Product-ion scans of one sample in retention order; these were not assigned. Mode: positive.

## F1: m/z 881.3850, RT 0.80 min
dominant, above 50% of base peak: 467.184
major, 15-50%: 453.166; 881.384

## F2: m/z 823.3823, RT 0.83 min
dominant, above 50% of base peak: 437.195; 823.382
major, 15-50%: 409.174
trace, below 4%: 438.199; 453.170; 455.173

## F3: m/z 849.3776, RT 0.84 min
dominant, above 50% of base peak: 416.216; 417.219; 435.164
major, 15-50%: 415.212; 418.221; 433.241; 434.243; 437.195; 849.387
minor, 4-15%: 119.085; 120.088; 432.238; 435.246; 453.167
trace, below 4%: 135.080; 281.137; 282.143; 283.144

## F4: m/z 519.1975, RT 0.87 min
dominant, above 50% of base peak: 437.194
major, 15-50%: 459.173; 519.198
minor, 4-15%: 416.215; 502.287
trace, below 4%: 119.085; 184.072; 415.212

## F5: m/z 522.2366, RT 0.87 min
dominant, above 50% of base peak: 449.150
major, 15-50%: 393.085; 505.219; 522.240
minor, 4-15%: 337.026; 385.165; 437.197; 460.179
trace, below 4%: 260.990; 265.108; 279.159

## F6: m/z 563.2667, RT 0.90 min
dominant, above 50% of base peak: 563.272
major, 15-50%: 459.175
minor, 4-15%: 59.062
trace, below 4%: 105.027; 325.102; 437.186; 453.171; 457.712; 503.127; 527.088; 546.248

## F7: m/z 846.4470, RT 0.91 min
dominant, above 50% of base peak: 415.213
major, 15-50%: 432.239; 846.447
minor, 4-15%: 119.085; 281.139

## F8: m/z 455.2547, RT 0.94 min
dominant, above 50% of base peak: 455.253
major, 15-50%: 59.063
trace, below 4%: 395.192; 453.736

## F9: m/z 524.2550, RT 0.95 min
dominant, above 50% of base peak: 451.167
major, 15-50%: 395.104; 524.262
minor, 4-15%: 331.130; 377.092; 387.195; 433.155; 507.230

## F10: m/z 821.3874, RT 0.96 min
dominant, above 50% of base peak: 407.184; 437.196; 821.387
minor, 4-15%: 453.170
trace, below 4%: 423.157

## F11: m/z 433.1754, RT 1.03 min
dominant, above 50% of base peak: 416.216
major, 15-50%: 119.085; 120.088
minor, 4-15%: 135.080; 136.083; 281.139; 282.143; 433.178
trace, below 4%: 107.085; 133.063; 398.207; 415.213

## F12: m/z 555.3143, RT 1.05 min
dominant, above 50% of base peak: 555.312
major, 15-50%: 482.176
minor, 4-15%: 59.062; 426.115; 495.176
trace, below 4%: 99.089; 184.069; 185.083; 221.152; 222.154; 223.169; 277.143; 280.150; 314.249; 437.184; 456.286; 468.299; 473.129; 481.160; 481.179; 495.145; 495.208

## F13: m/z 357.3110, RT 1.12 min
dominant, above 50% of base peak: 59.062; 340.184; 357.312
major, 15-50%: 227.048; 228.052; 284.114
minor, 4-15%: 88.111; 119.085; 129.064; 130.070; 145.100; 190.136; 256.962; 274.929; 283.109
trace, below 4%: 198.126; 227.115; 265.242; 316.188; 322.268; 339.291; 341.089

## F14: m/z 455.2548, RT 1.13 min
dominant, above 50% of base peak: 455.255
major, 15-50%: 59.062
trace, below 4%: 397.189; 438.322

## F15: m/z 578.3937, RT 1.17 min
dominant, above 50% of base peak: 520.341
major, 15-50%: 184.072; 578.394
trace, below 4%: 502.329; 566.325

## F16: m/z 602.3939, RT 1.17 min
dominant, above 50% of base peak: 544.341
major, 15-50%: 184.073; 602.394
minor, 4-15%: 526.331

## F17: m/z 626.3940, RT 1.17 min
dominant, above 50% of base peak: 568.342
major, 15-50%: 184.073
minor, 4-15%: 550.330; 626.395

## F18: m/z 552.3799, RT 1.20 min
dominant, above 50% of base peak: 494.326
major, 15-50%: 552.373
minor, 4-15%: 184.072; 476.316
trace, below 4%: 104.107

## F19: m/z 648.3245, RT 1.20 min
dominant, above 50% of base peak: 566.322; 648.325
major, 15-50%: 485.206; 507.248
minor, 4-15%: 588.301; 590.322
trace, below 4%: 104.105; 383.255; 531.245; 586.224; 586.291

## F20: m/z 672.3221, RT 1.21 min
dominant, above 50% of base peak: 590.324; 672.327
major, 15-50%: 509.204; 531.254; 655.314
minor, 4-15%: 544.345; 599.257; 612.309
trace, below 4%: 104.108; 407.259; 610.283; 612.338; 613.293; 614.195

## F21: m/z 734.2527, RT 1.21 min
dominant, above 50% of base peak: 616.176
major, 15-50%: 674.229
minor, 4-15%: 734.256
trace, below 4%: 688.296

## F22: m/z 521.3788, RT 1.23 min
dominant, above 50% of base peak: 184.072
major, 15-50%: 185.075; 503.334
minor, 4-15%: 86.097; 104.107; 105.110; 124.999; 519.686
trace, below 4%: 258.110; 338.276

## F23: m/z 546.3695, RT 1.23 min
dominant, above 50% of base peak: 184.073
major, 15-50%: 185.076; 186.077; 528.337
minor, 4-15%: 104.106; 105.109; 544.609
trace, below 4%: 86.095; 124.999

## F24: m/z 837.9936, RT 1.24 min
dominant, above 50% of base peak: 542.326; 566.325; 590.318; 837.989
major, 15-50%: 531.247
minor, 4-15%: 483.234; 507.246; 507.267; 542.294; 544.329; 544.353; 567.317; 568.335; 591.342
trace, below 4%: 104.107; 184.073; 483.257; 508.259; 543.310; 567.339; 582.306; 591.313

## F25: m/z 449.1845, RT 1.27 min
dominant, above 50% of base peak: 449.185
major, 15-50%: 243.017
minor, 4-15%: 117.011; 147.021; 417.163; 432.173
trace, below 4%: 83.048; 85.029; 97.005; 147.078; 147.114; 149.036; 159.022; 165.031; 197.062; 213.002; 215.077; 242.260; 305.035; 353.186; 361.088; 376.118

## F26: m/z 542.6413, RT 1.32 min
dominant, above 50% of base peak: 483.250
minor, 4-15%: 104.107; 146.981; 337.274; 484.252
trace, below 4%: 439.224; 540.599

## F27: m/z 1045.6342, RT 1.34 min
dominant, above 50% of base peak: 520.341; 544.341; 1045.633
minor, 4-15%: 568.343
trace, below 4%: 184.073; 502.330

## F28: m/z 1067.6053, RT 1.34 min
dominant, above 50% of base peak: 542.322; 566.321
minor, 4-15%: 483.246; 520.338; 521.344
trace, below 4%: 507.252; 522.341; 523.353; 544.338; 545.337; 546.357; 547.345; 590.319

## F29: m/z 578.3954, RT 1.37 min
dominant, above 50% of base peak: 520.341
minor, 4-15%: 184.072; 502.329; 578.395
trace, below 4%: 104.107

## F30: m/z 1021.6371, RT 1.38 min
dominant, above 50% of base peak: 520.341; 1021.633
minor, 4-15%: 496.340; 544.342
trace, below 4%: 502.333

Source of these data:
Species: Mus musculus
Study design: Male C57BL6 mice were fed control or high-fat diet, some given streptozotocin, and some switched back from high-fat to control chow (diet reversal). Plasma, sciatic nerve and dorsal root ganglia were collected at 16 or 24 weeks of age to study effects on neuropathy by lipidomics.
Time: 24 weeks of age
Strain: C57BL/6
Treatment: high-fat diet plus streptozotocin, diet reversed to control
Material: plasma
Project: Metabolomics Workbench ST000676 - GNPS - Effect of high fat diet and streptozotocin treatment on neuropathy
